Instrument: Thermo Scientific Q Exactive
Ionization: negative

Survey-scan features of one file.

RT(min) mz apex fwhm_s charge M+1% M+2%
2.70 237.092 3.9e5 7 - - -
2.70 200.075 1.9e5 4 - - -
2.70 173.118 1.5e5 6 - - -
2.71 515.431 2.8e5 4 - - -
2.71 279.160 2.7e5 7 - - -
2.71 283.110 1.8e5 6 - - -
2.71 540.227 1.5e5 3 - - -
2.71 221.104 1.5e5 20 - - -
2.71 267.072 1.5e5 7 - - -
2.71 637.540 1.4e5 3 - - -
2.71 167.144 1.3e5 3 - - -
2.71 156.001 1.2e5 14 - - -
2.71 437.240 4.2e5 6 1 34 -
2.71 445.353 3.7e5 6 1 27 -
2.71 511.303 2.6e5 6 - - -
2.71 304.614 2.0e5 7 - - -
2.71 261.612 1.7e5 5 - - -
2.71 659.522 1.5e5 2 - - -
2.71 185.118 1.5e5 6 - - -
2.71 309.207 1.5e5 8 - - -
2.71 120.020 1.4e5 9 - - -
2.71 306.127 1.4e5 5 - - -
2.71 229.144 1.4e5 6 - - -
2.71 532.374 1.3e5 3 - - -
2.71 191.107 1.3e5 10 - - -
2.72 179.034 1.0e6 11 - - -
2.72 371.065 8.9e5 6 1 24 20
2.72 336.661 5.9e5 10 - - -
2.72 337.168 4.2e5 6 - - -
2.72 513.415 2.1e5 5 - - -
2.72 641.571 2.1e5 3 - - -
2.72 453.175 1.8e5 5 - - -
2.72 418.596 1.8e5 6 - - -
2.72 389.076 1.8e5 4 - - -
2.72 283.415 1.6e5 9 - - -
2.72 277.145 1.4e5 16 - - -
2.72 630.484 1.3e5 2 - - -
2.72 502.419 1.3e5 4 - - -
2.72 405.207 5.0e5 5 1 35 -
2.72 359.165 4.6e5 7 1 31 -
2.72 299.026 4.4e5 10 - - -
2.72 149.060 3.8e5 6 - - -
2.72 300.986 3.7e5 8 - - -
2.72 301.165 3.6e5 4 - - -
2.72 178.014 3.5e5 13 - - -
2.72 514.263 2.5e5 7 - - -
2.72 361.187 2.4e5 5 - - -
2.72 345.148 2.1e5 7 - - -
2.72 463.116 2.0e5 5 - - -
2.72 418.055 1.9e5 6 - - -
2.72 343.993 1.7e5 8 - - -
2.72 225.092 1.7e5 4 - - -
2.72 96.977 1.3e5 18 - - -
2.73 496.272 6.4e5 7 - - -
2.73 417.042 5.3e5 4 1 44 -
2.73 107.050 3.4e5 11 - - -
2.73 463.307 3.3e5 5 - - -
2.73 255.099 2.8e5 8 - - -
2.73 420.249 2.8e5 3 - - -
2.73 125.097 2.5e5 11 - - -
2.73 359.047 2.2e5 4 - - -
2.73 421.245 1.9e5 2 - - -
2.73 400.306 1.6e5 3 - - -
2.73 239.178 1.5e5 3 - - -
2.73 86.024 1.5e5 18 - - -
2.73 316.916 1.4e5 3 - - -
2.73 417.600 7.5e5 6 - - -
2.73 415.306 7.4e5 5 1 27 -
2.73 613.540 6.9e5 5 - - -
2.73 395.274 5.2e5 6 - - -
2.73 357.301 4.8e5 6 - - -
2.73 501.416 4.0e5 3 - - -
2.73 243.196 3.0e5 4 - - -
2.73 461.118 2.8e5 5 - - -
2.73 127.112 2.4e5 4 - - -
2.73 217.017 1.8e5 4 - - -
2.73 283.417 1.4e5 4 - - -
2.74 417.050 8.5e5 6 1 27 -
2.74 473.383 8.4e5 4 - - -
2.74 397.185 7.1e5 5 1 32 -
2.74 329.096 6.5e5 6 2 46 -
2.74 483.272 6.3e5 5 - - -
2.74 213.149 6.2e5 6 - - -
2.74 349.086 5.6e5 5 - - -
2.74 394.279 3.7e5 6 - - -
2.74 477.112 3.4e5 3 - - -
2.74 479.110 2.8e5 4 - - -
2.74 525.415 2.5e5 3 - - -
2.74 436.244 2.1e5 5 - - -
2.74 621.400 2.1e5 3 - - -
2.74 631.492 1.8e5 6 - - -
2.74 401.291 1.6e5 6 - - -
2.74 657.509 1.4e5 2 - - -
2.74 533.133 1.3e5 3 - - -
2.74 568.330 1.3e5 5 - - -
2.75 454.170 8.9e5 5 1 21 102
2.75 417.593 7.3e5 7 1 28 -
2.75 250.001 4.0e5 12 - - -
2.75 542.242 3.6e5 5 - - -
2.75 697.283 2.7e5 4 - - -
2.75 194.905 1.7e5 2 - - -
2.75 611.245 1.5e5 5 - - -
2.75 229.958 1.5e5 3 - - -
2.75 390.545 6.7e5 6 - - -
2.75 417.056 5.7e5 4 - - -
2.75 390.053 5.3e5 7 - - -
2.75 487.400 5.0e5 7 1 46 -
2.75 499.292 4.7e5 6 - - -
2.75 609.509 3.2e5 6 1 50 -
2.75 438.294 3.2e5 5 - - -
2.75 467.243 2.9e5 6 - - -
2.75 614.544 2.9e5 5 - - -
2.75 169.087 2.5e5 4 - - -
2.75 633.509 2.3e5 4 1 62 -
2.75 476.276 2.1e5 4 - - -
2.75 154.947 1.9e5 2 - - -
2.75 497.276 1.8e5 7 - - -
2.75 521.082 1.4e5 6 - - -
2.76 224.027 9.5e5 6 - - -
2.76 373.258 5.3e5 6 - - -
2.76 258.991 3.2e5 4 - - -
2.76 429.194 2.7e5 4 - - -
2.76 420.296 2.3e5 7 - - -
2.76 474.388 2.2e5 3 - - -
2.76 616.222 2.0e5 3 - - -
2.76 250.993 1.9e5 7 - - -
2.76 450.206 1.6e5 3 - - -
2.76 481.256 1.5e5 5 - - -
2.76 530.132 1.5e5 2 - - -
2.76 217.011 1.4e5 10 - - -
2.76 297.614 9.5e5 6 - - -
2.76 366.250 8.3e5 6 - - -
2.76 485.384 7.8e5 6 - - -
2.76 410.199 7.4e5 5 - - -
2.76 659.546 6.8e5 4 - - -
2.76 390.534 5.8e5 5 - - -
2.76 417.587 5.4e5 6 - - -
2.76 376.251 4.0e5 7 - - -
2.76 379.015 3.9e5 8 - - -
2.76 423.687 3.7e5 5 - - -
2.76 652.293 3.3e5 4 - - -
2.76 208.043 3.2e5 4 - - -
2.76 237.149 3.0e5 7 - - -
2.76 410.221 2.9e5 4 - - -
2.76 669.163 2.6e5 6 - - -
2.76 599.245 2.6e5 4 - - -
2.76 688.579 2.5e5 2 - - -
2.76 305.119 2.4e5 2 - - -
2.76 457.172 2.2e5 5 - - -
2.76 484.275 2.1e5 4 - - -
2.76 262.002 2.0e5 6 - - -
2.76 459.332 1.8e5 6 - - -
2.76 622.243 1.7e5 2 - - -
2.76 252.884 1.6e5 5 - - -
2.76 137.986 1.4e5 3 - - -
2.77 556.330 2.7e5 6 - - -
2.77 116.928 2.2e5 13 - - -
2.77 112.955 1.9e5 2 - - -
2.77 396.276 1.5e5 3 - - -
2.77 162.012 1.4e5 3 - - -
2.77 294.984 1.4e5 3 - - -
2.77 96.960 4.2e5 6 - - -
2.77 135.971 3.8e5 17 - - -
2.77 203.002 2.9e5 6 - - -
2.77 122.975 2.3e5 5 - - -
2.77 288.928 1.6e5 3 - - -
2.77 532.130 1.6e5 2 - - -
2.77 612.528 1.3e5 3 - - -
2.78 412.197 7.5e5 5 - - -
2.78 190.007 4.9e5 9 - - -
2.78 376.269 4.9e5 6 - - -
2.78 372.274 4.5e5 6 - - -
2.78 240.064 4.1e5 5 - - -
2.78 315.253 3.6e5 6 - - -
2.78 687.578 2.7e5 5 - - -
2.78 269.933 2.5e5 3 - - -
2.78 660.549 2.5e5 5 - - -
2.78 309.101 2.4e5 5 - - -
2.78 267.090 6.0e5 32 - - -
2.78 530.278 5.9e5 5 - - -
2.78 298.046 4.5e5 5 - - -
2.78 404.310 4.4e5 6 - - -
2.78 392.265 3.5e5 7 - - -
2.78 509.122 3.4e5 6 - - -
2.78 349.202 2.9e5 6 - - -
2.78 299.119 2.7e5 3 - - -
2.78 417.231 2.5e5 4 - - -
2.78 486.387 2.2e5 7 - - -
2.78 667.531 2.1e5 3 - - -
2.78 102.027 2.1e5 8 - - -
2.78 112.971 1.8e5 6 - - -
2.78 82.954 1.7e5 9 - - -
2.78 321.170 1.5e5 3 - - -
2.78 156.001 1.4e5 11 - - -
2.79 95.952 4.7e5 8 - - -
2.79 137.024 4.0e5 6 - - -
2.79 190.014 2.5e5 6 - - -
2.79 596.238 1.7e5 3 - - -
2.79 229.180 1.6e5 5 - - -
2.79 79.957 1.2e5 2 - - -
2.79 547.294 4.9e5 6 1 43 -
2.79 357.206 4.2e5 6 - - -
2.79 298.116 4.2e5 4 - - -
2.79 424.189 2.8e5 2 - - -
2.79 315.057 2.7e5 5 - - -
2.79 180.038 2.5e5 10 - - -
2.79 453.203 2.3e5 5 - - -
2.79 377.234 1.9e5 12 - - -
2.80 376.280 6.2e5 7 - - -
2.80 93.034 5.3e5 7 - - -
2.80 371.280 4.2e5 5 - - -
2.80 351.146 3.1e5 9 - - -
2.80 483.367 2.8e5 7 - - -
2.80 120.016 2.0e5 11 - - -
2.80 254.881 1.7e5 5 - - -
2.80 139.076 1.7e5 10 - - -
2.80 848.381 1.6e5 4 - - -
2.80 183.139 1.6e5 2 - - -
2.80 297.243 6.1e5 6 1 24 -
2.80 595.243 4.6e5 6 - - -
2.80 447.063 4.5e5 10 1 45 -
2.80 451.305 4.0e5 6 1 45 -
2.80 459.368 3.4e5 4 1 30 -
2.80 451.205 2.7e5 4 - - -
2.80 504.209 1.9e5 5 - - -
2.80 154.014 1.7e5 6 - - -
2.80 371.161 1.7e5 6 - - -
2.80 533.181 1.6e5 5 - - -
2.80 356.675 1.6e5 7 - - -
2.80 684.585 1.6e5 2 - - -
2.80 241.144 1.5e5 11 - - -
2.80 159.102 1.2e5 5 - - -
2.81 299.043 2.9e5 6 - - -
2.81 131.071 1.8e5 9 - - -
2.81 78.896 1.8e5 4 - - -
2.81 771.504 1.6e5 3 - - -
2.82 183.066 7.0e5 11 - - -
2.82 449.173 5.0e5 4 1 30 34
2.82 201.113 3.7e5 6 - - -
2.82 827.400 2.1e5 3 - - -
2.82 198.113 1.7e5 6 - - -
2.82 309.134 1.6e5 9 - - -
2.82 803.493 1.6e5 3 - - -
2.82 472.881 1.5e5 3 - - -
2.82 167.107 1.4e5 10 - - -
2.82 743.472 5.0e5 4 1 56 -
2.82 333.228 4.8e5 5 - - -
2.82 115.040 3.6e5 12 - - -
2.82 457.186 3.0e5 5 - - -
2.82 459.202 2.6e5 5 - - -
2.82 145.050 2.4e5 4 - - -
2.82 472.889 2.2e5 3 - - -
2.82 133.066 1.7e5 5 - - -
2.82 225.007 1.6e5 5 - - -
2.82 359.207 1.6e5 9 - - -
2.82 281.175 1.5e5 8 - - -
2.82 429.155 1.3e5 4 - - -
2.82 416.142 1.2e5 4 - - -
2.83 503.207 4.1e5 6 - - -
2.83 145.087 2.8e5 16 - - -
2.83 199.134 2.6e5 7 - - -
2.83 473.545 2.1e5 4 - - -
2.83 180.842 2.0e5 8 - - -
2.83 165.055 1.9e5 5 - - -
2.83 327.254 1.7e5 5 - - -
2.83 197.118 1.5e5 8 - - -
2.83 493.122 3.8e5 4 1 26 103
2.83 85.029 3.2e5 12 - - -
2.83 122.033 3.2e5 12 - - -
2.83 187.097 2.6e5 11 - - -
2.83 95.980 2.2e5 29 - - -
2.83 461.347 1.9e5 5 - - -
2.83 165.128 1.7e5 6 - - -
2.83 521.217 1.4e5 7 - - -
2.84 227.128 4.0e5 10 - - -
2.84 415.138 3.7e5 6 - - -
2.84 215.014 3.0e5 18 - - -
2.84 327.181 1.8e5 10 - - -
2.84 547.080 1.2e5 6 - - -
2.84 265.074 7.5e5 35 - - -
2.84 175.024 5.3e5 7 - - -
2.84 403.269 4.7e5 5 1 25 -
2.84 313.119 4.6e5 7 - - -
2.84 239.128 3.0e5 7 - - -
2.84 519.201 2.9e5 7 - - -
2.84 281.139 1.9e5 9 - - -
2.84 455.315 1.7e5 6 - - -
2.84 431.315 1.7e5 4 - - -
2.84 243.123 1.7e5 10 - - -
2.84 455.219 1.5e5 4 - - -
2.84 118.030 1.3e5 7 - - -
2.84 549.079 1.2e5 4 - - -
2.85 373.045 7.8e5 8 1 30 23
2.85 488.247 7.0e5 7 1 41 -
2.85 95.025 3.6e5 37 - - -
2.85 113.024 2.3e5 9 - - -
2.85 577.374 2.2e5 11 - - -
2.85 215.092 2.1e5 9 - - -
2.85 215.165 1.9e5 7 - - -
2.85 265.127 1.8e5 8 - - -
2.85 223.097 1.5e5 6 - - -
2.85 120.020 1.3e5 9 - - -
2.85 453.221 1.3e5 4 - - -
2.85 83.025 1.2e5 9 - - -
2.85 76.970 5.1e5 33 - - -
2.85 486.231 1.2e5 4 - - -
2.85 123.045 1.2e5 5 - - -
2.86 429.285 1.2e5 7 - - -
2.86 445.199 7.7e5 5 - - -
2.86 264.631 4.1e5 5 - - -
2.86 255.102 1.8e5 3 - - -
2.86 542.315 1.8e5 3 - - -
2.87 445.186 5.6e5 5 1 23 -
2.87 533.217 5.0e5 5 1 37 -
2.87 478.226 3.9e5 6 - - -
2.87 505.186 3.8e5 6 1 35 -
2.87 136.040 3.7e5 7 - - -
2.87 492.278 2.5e5 6 1 35 -
2.87 283.155 2.1e5 11 - - -
2.87 373.296 1.8e5 5 - - -
2.87 926.471 1.7e5 4 - - -
2.87 116.050 1.6e5 6 - - -
2.87 385.178 1.2e5 3 - - -
2.87 115.920 5.0e5 30 - - -
2.87 462.260 1.9e5 6 - - -
2.87 503.337 1.4e5 8 - - -
2.87 213.076 1.4e5 9 - - -
2.87 96.977 1.4e5 8 - - -
2.88 448.216 4.1e5 7 1 33 -
2.88 162.056 3.5e5 5 - - -
2.88 135.045 3.3e5 19 - - -
2.88 142.917 3.2e5 10 - - -
2.88 421.259 1.9e5 6 - - -
2.88 227.058 1.9e5 5 - - -
2.88 239.092 1.5e5 10 - - -
2.88 460.216 6.3e5 6 - - -
2.88 149.009 4.3e5 2 - - -
2.88 325.202 1.8e5 14 - - -
2.88 127.040 1.7e5 15 - - -
2.88 445.317 1.5e5 5 - - -
2.88 340.184 1.4e5 5 - - -
2.88 466.263 1.3e5 6 - - -
2.89 446.201 6.3e5 7 - - -
2.89 490.263 5.2e5 7 1 36 -
2.89 389.543 4.5e5 4 - - -
2.89 264.625 4.4e5 7 - - -
2.89 331.191 3.4e5 7 - - -
2.89 226.061 1.9e5 5 - - -
2.89 382.195 1.3e5 6 - - -
2.89 443.337 1.3e5 4 - - -
2.89 293.139 1.3e5 11 - - -
2.89 401.160 1.3e5 5 - - -
2.89 702.279 1.2e5 5 - - -
2.89 574.268 5.3e5 5 - - -
2.89 100.004 4.8e5 7 - - -
2.89 113.061 3.5e5 6 - - -
2.89 241.108 2.3e5 10 - - -
2.89 174.059 1.4e5 5 - - -
2.89 363.146 1.4e5 6 - - -
2.89 352.221 1.3e5 6 - - -
2.90 166.040 4.4e5 5 - - -
2.90 462.232 4.1e5 7 1 44 -
2.90 461.219 1.7e5 5 - - -
2.90 265.144 1.6e5 10 - - -
2.90 173.118 1.5e5 7 - - -
2.90 184.025 1.3e5 9 - - -
2.90 465.250 1.3e5 7 - - -
2.90 551.254 1.3e5 4 - - -
2.90 313.238 7.6e5 6 1 22 -
2.90 514.645 5.2e5 3 - - -
2.90 445.353 3.0e5 4 - - -
2.90 511.899 2.1e5 3 - - -
2.90 447.204 2.1e5 5 - - -
2.90 143.071 1.5e5 10 - - -
2.90 249.149 1.3e5 11 - - -
2.91 513.912 8.4e5 3 - - -
2.91 351.217 5.3e5 9 - - -
2.91 704.295 3.7e5 4 1 45 -
2.91 333.207 3.5e5 6 - - -
2.91 461.249 3.2e5 5 2 62 -
2.91 575.271 1.8e5 4 - - -
2.91 221.104 1.4e5 11 - - -
2.91 536.265 1.2e5 2 - - -
2.91 464.247 3.2e5 8 - - -
2.91 185.118 2.8e5 7 - - -
2.91 130.944 2.7e5 30 - - -
2.91 405.285 2.6e5 5 - - -
2.91 211.097 2.3e5 6 - - -
2.91 361.223 2.2e5 6 - - -
2.91 127.076 1.9e5 11 - - -
2.91 365.196 1.7e5 15 - - -
2.91 201.076 1.5e5 10 - - -
2.91 271.155 1.3e5 11 - - -
2.91 393.228 1.2e5 9 - - -
2.91 79.955 1.2e5 5 - - -
2.92 270.617 9.4e5 6 2 42 -
2.92 147.066 4.6e5 5 - - -
2.92 491.358 3.7e5 5 1 34 -
2.92 297.170 2.9e5 12 - - -
2.92 157.050 2.8e5 11 - - -
